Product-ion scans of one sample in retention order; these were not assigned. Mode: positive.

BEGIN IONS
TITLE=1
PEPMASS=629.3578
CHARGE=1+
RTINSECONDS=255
82.8779 4
127.9476 4
229.2688 5
293.1417 5
303.1264 6
321.1386 45
334.8633 12
334.9058 16
339.1494 35
357.1583 100
END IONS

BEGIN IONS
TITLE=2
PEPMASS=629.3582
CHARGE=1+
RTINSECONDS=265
275.1317 5
293.1425 5
321.1373 47
339.1480 36
357.1584 100
END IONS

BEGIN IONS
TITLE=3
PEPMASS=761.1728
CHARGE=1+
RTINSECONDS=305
299.0555 38
300.0620 10
301.0706 100
334.9295 5
599.1179 40
END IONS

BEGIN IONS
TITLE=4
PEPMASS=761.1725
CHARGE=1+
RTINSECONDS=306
299.0550 34
300.0621 13
301.0707 100
334.9491 10
599.1169 31
746.3940 4
END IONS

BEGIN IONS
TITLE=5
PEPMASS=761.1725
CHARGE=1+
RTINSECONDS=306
271.0599 6
299.0555 37
300.0625 13
301.0707 100
334.9464 7
599.1190 31
END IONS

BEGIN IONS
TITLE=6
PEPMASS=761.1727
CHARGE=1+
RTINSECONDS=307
167.0336 5
299.0548 39
300.0629 14
301.0708 100
301.1033 7
334.9567 12
599.1175 38
746.3610 4
747.4366 5
END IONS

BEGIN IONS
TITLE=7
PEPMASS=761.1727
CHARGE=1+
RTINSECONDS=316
299.0549 35
300.0636 13
301.0707 100
334.9755 5
599.1176 21
END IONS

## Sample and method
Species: Coreopsis lanceolata
Acquired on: Orbitrap Fusion
Study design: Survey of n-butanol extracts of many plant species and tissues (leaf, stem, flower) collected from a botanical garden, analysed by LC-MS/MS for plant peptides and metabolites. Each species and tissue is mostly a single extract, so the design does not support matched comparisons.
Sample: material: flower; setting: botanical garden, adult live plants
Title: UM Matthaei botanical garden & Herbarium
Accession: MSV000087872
